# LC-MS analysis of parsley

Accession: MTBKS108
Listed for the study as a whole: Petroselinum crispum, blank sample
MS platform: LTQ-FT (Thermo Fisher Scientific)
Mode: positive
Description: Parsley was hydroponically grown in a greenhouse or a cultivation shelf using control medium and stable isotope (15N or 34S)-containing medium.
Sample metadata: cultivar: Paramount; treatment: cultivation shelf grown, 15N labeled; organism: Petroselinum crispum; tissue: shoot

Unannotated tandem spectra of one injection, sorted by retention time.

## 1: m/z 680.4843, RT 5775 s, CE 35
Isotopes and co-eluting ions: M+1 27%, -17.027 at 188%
moz: 357.392 i: 317
moz: 373.371 i: 574
moz: 396.109 i: 226
moz: 534.180 i: 188
moz: 549.159 i: 301
moz: 551.396 i: 176
moz: 613.696 i: 215
moz: 624.390 i: 237
moz: 631.500 i: 254
moz: 645.035 i: 389
moz: 648.769 i: 453
moz: 661.743 i: 776
moz: 662.727 i: 618
moz: 663.494 i: 999

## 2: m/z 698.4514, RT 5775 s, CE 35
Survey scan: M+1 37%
moz: 409.318 i: 43
moz: 483.359 i: 41
moz: 484.561 i: 28
moz: 501.417 i: 999
moz: 502.497 i: 247
moz: 519.515 i: 113
moz: 520.451 i: 40
moz: 573.426 i: 38
moz: 609.551 i: 37
moz: 645.460 i: 419
moz: 646.364 i: 71
moz: 663.367 i: 68
moz: 680.493 i: 26
moz: 681.535 i: 53

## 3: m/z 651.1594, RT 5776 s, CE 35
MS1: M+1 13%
moz: 271.103 i: 999
moz: 403.229 i: 26
moz: 433.104 i: 43
moz: 475.047 i: 23
moz: 519.144 i: 677
moz: 565.062 i: 31
moz: 632.867 i: 42

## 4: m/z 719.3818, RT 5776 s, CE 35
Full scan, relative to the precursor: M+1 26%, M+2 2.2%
moz: 236.910 i: 99
moz: 371.346 i: 89
moz: 441.281 i: 999
moz: 442.183 i: 160
moz: 468.681 i: 88
moz: 505.732 i: 84
moz: 519.388 i: 192
moz: 535.420 i: 163
moz: 545.392 i: 155
moz: 603.586 i: 104
moz: 619.625 i: 100
moz: 660.161 i: 82
moz: 701.599 i: 478
moz: 702.684 i: 275

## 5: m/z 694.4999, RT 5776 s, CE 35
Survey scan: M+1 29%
moz: 607.440 i: 60
moz: 608.528 i: 31
moz: 663.423 i: 999
moz: 664.399 i: 683

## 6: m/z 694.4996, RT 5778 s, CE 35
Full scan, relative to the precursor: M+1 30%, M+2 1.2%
moz: 607.387 i: 68
moz: 663.371 i: 999

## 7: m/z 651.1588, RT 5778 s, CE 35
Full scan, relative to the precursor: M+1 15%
moz: 271.063 i: 999
moz: 403.138 i: 26
moz: 433.192 i: 67
moz: 475.240 i: 49
moz: 519.236 i: 784
moz: 565.151 i: 71
moz: 632.712 i: 51

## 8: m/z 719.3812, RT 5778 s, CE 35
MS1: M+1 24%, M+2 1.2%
moz: 271.227 i: 82
moz: 359.192 i: 82
moz: 364.655 i: 86
moz: 368.781 i: 121
moz: 441.268 i: 999
moz: 442.351 i: 173
moz: 493.556 i: 91
moz: 535.536 i: 441
moz: 585.697 i: 196
moz: 617.561 i: 81
moz: 619.672 i: 129
moz: 674.800 i: 239
moz: 701.453 i: 613
moz: 702.608 i: 110

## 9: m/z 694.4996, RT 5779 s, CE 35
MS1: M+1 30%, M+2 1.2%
moz: 607.327 i: 53
moz: 608.397 i: 25
moz: 663.423 i: 999
moz: 664.401 i: 586

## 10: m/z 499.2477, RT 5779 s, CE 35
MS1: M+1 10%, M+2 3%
moz: 171.135 i: 329
moz: 185.073 i: 384
moz: 207.246 i: 276
moz: 262.842 i: 526
moz: 275.004 i: 279
moz: 326.294 i: 222
moz: 411.054 i: 293
moz: 439.269 i: 204
moz: 455.349 i: 312
moz: 457.448 i: 527
moz: 462.558 i: 220
moz: 480.367 i: 566
moz: 481.442 i: 999
moz: 482.058 i: 238

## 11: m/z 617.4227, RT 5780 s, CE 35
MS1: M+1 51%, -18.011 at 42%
moz: 209.223 i: 72
moz: 286.087 i: 66
moz: 365.428 i: 76
moz: 378.724 i: 70
moz: 383.403 i: 73
moz: 391.815 i: 66
moz: 431.427 i: 99
moz: 432.267 i: 102
moz: 559.566 i: 80
moz: 571.886 i: 65
moz: 581.841 i: 130
moz: 582.558 i: 318
moz: 599.528 i: 635
moz: 600.537 i: 999

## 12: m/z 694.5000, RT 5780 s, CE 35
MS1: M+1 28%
moz: 607.360 i: 65
moz: 663.375 i: 999

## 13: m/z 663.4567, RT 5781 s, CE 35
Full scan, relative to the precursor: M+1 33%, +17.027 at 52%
moz: 495.346 i: 28
moz: 496.409 i: 26
moz: 551.349 i: 398
moz: 552.328 i: 247
moz: 607.385 i: 999
moz: 608.413 i: 602

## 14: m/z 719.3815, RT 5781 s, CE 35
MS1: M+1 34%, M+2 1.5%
moz: 371.199 i: 170
moz: 381.133 i: 113
moz: 408.500 i: 134
moz: 441.208 i: 999
moz: 474.503 i: 141
moz: 535.313 i: 238
moz: 557.516 i: 239
moz: 572.208 i: 147
moz: 585.156 i: 273
moz: 622.680 i: 106
moz: 675.594 i: 140
moz: 677.256 i: 154
moz: 701.546 i: 573
moz: 702.419 i: 848

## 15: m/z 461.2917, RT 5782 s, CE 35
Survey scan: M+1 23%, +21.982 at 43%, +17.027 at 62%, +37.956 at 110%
moz: 191.142 i: 130
moz: 193.048 i: 999
moz: 206.966 i: 497
moz: 297.001 i: 169
moz: 333.387 i: 121
moz: 345.152 i: 139
moz: 359.205 i: 189
moz: 380.271 i: 175
moz: 386.860 i: 140
moz: 401.158 i: 214
moz: 404.335 i: 130
moz: 434.168 i: 331
moz: 442.654 i: 389
moz: 447.463 i: 157

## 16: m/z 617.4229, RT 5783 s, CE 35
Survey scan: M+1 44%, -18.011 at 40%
moz: 221.090 i: 48
moz: 235.097 i: 63
moz: 245.084 i: 52
moz: 263.191 i: 72
moz: 336.148 i: 53
moz: 432.217 i: 248
moz: 526.500 i: 48
moz: 557.449 i: 72
moz: 559.233 i: 51
moz: 560.561 i: 186
moz: 582.481 i: 158
moz: 585.695 i: 60
moz: 599.575 i: 677
moz: 600.544 i: 999

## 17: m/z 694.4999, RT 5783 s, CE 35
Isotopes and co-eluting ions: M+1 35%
moz: 607.329 i: 50
moz: 663.382 i: 999

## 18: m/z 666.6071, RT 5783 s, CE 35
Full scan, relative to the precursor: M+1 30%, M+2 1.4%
moz: 385.301 i: 219
moz: 424.494 i: 82
moz: 500.912 i: 115
moz: 519.448 i: 82
moz: 522.412 i: 87
moz: 538.551 i: 151
moz: 553.873 i: 128
moz: 554.492 i: 313
moz: 559.354 i: 106
moz: 608.891 i: 284
moz: 609.517 i: 458
moz: 610.523 i: 999
moz: 621.611 i: 110
moz: 648.800 i: 270

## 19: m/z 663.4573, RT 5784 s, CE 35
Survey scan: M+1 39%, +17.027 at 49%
moz: 495.369 i: 34
moz: 496.453 i: 30
moz: 551.332 i: 365
moz: 552.307 i: 296
moz: 607.386 i: 999
moz: 608.445 i: 667

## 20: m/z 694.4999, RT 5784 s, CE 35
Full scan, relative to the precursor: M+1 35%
moz: 607.330 i: 48
moz: 608.465 i: 29
moz: 663.397 i: 999
moz: 664.496 i: 510

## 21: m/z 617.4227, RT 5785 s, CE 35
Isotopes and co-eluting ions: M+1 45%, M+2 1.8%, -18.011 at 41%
moz: 181.156 i: 36
moz: 221.183 i: 97
moz: 223.142 i: 56
moz: 287.301 i: 45
moz: 329.408 i: 38
moz: 373.370 i: 45
moz: 377.401 i: 63
moz: 431.413 i: 212
moz: 525.442 i: 39
moz: 541.470 i: 43
moz: 559.659 i: 100
moz: 581.575 i: 156
moz: 598.918 i: 252
moz: 599.612 i: 999

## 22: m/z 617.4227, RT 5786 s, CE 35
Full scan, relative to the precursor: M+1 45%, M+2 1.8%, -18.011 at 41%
moz: 221.192 i: 91
moz: 289.217 i: 83
moz: 363.337 i: 75
moz: 389.270 i: 102
moz: 391.238 i: 103
moz: 431.454 i: 72
moz: 490.490 i: 120
moz: 559.615 i: 117
moz: 560.535 i: 87
moz: 564.239 i: 81
moz: 581.761 i: 84
moz: 582.438 i: 254
moz: 599.548 i: 459
moz: 600.475 i: 999

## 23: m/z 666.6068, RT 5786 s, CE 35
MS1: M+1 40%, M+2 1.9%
moz: 385.351 i: 135
moz: 386.270 i: 117
moz: 469.396 i: 60
moz: 512.738 i: 52
moz: 522.530 i: 215
moz: 553.006 i: 218
moz: 554.344 i: 332
moz: 573.188 i: 78
moz: 593.525 i: 76
moz: 609.101 i: 105
moz: 610.432 i: 999
moz: 624.699 i: 81
moz: 648.750 i: 192
moz: 649.453 i: 60

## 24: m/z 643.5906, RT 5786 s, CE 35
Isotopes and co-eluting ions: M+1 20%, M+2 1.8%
moz: 303.067 i: 79
moz: 337.097 i: 75
moz: 395.285 i: 84
moz: 476.478 i: 114
moz: 511.421 i: 94
moz: 529.556 i: 94
moz: 582.951 i: 123
moz: 584.332 i: 158
moz: 594.641 i: 149
moz: 598.028 i: 75
moz: 607.507 i: 134
moz: 615.425 i: 114
moz: 625.358 i: 999
moz: 626.160 i: 260

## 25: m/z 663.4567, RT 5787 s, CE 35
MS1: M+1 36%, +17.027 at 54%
moz: 495.329 i: 29
moz: 496.409 i: 29
moz: 551.310 i: 375
moz: 552.331 i: 267
moz: 607.364 i: 999
moz: 608.381 i: 617

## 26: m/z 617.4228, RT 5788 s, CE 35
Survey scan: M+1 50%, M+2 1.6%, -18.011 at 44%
moz: 181.153 i: 44
moz: 221.146 i: 36
moz: 225.081 i: 40
moz: 233.211 i: 36
moz: 287.198 i: 43
moz: 321.360 i: 31
moz: 377.314 i: 42
moz: 413.476 i: 36
moz: 431.442 i: 130
moz: 525.518 i: 50
moz: 541.631 i: 28
moz: 559.539 i: 64
moz: 581.594 i: 92
moz: 599.374 i: 999

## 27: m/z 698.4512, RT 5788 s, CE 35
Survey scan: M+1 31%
moz: 391.335 i: 23
moz: 447.450 i: 36
moz: 483.517 i: 123
moz: 501.452 i: 999
moz: 519.455 i: 145
moz: 599.551 i: 65
moz: 627.421 i: 29
moz: 645.548 i: 322
moz: 661.518 i: 25
moz: 663.259 i: 97
moz: 665.583 i: 33
moz: 666.436 i: 98
moz: 679.487 i: 30
moz: 680.324 i: 25

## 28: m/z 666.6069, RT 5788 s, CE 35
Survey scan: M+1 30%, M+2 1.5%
moz: 271.035 i: 58
moz: 385.897 i: 142
moz: 422.437 i: 77
moz: 436.819 i: 58
moz: 508.928 i: 94
moz: 521.126 i: 76
moz: 522.664 i: 112
moz: 553.489 i: 292
moz: 554.483 i: 141
moz: 574.575 i: 75
moz: 609.616 i: 514
moz: 610.467 i: 999
moz: 648.805 i: 231
moz: 650.460 i: 60

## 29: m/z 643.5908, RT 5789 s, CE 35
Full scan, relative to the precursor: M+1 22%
moz: 195.232 i: 67
moz: 218.840 i: 83
moz: 314.156 i: 59
moz: 334.179 i: 52
moz: 431.528 i: 55
moz: 495.029 i: 75
moz: 517.589 i: 59
moz: 549.725 i: 55
moz: 551.244 i: 55
moz: 583.378 i: 200
moz: 584.452 i: 91
moz: 625.496 i: 999
moz: 626.895 i: 98
moz: 634.875 i: 67

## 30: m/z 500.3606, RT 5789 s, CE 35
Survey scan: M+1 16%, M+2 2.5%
moz: 326.974 i: 155
moz: 345.425 i: 216
moz: 351.413 i: 190
moz: 358.661 i: 268
moz: 369.207 i: 417
moz: 387.265 i: 999
moz: 388.701 i: 165
moz: 405.298 i: 435
moz: 418.226 i: 157
moz: 423.240 i: 783
moz: 455.117 i: 241
moz: 470.044 i: 165
moz: 481.483 i: 168
moz: 482.467 i: 921
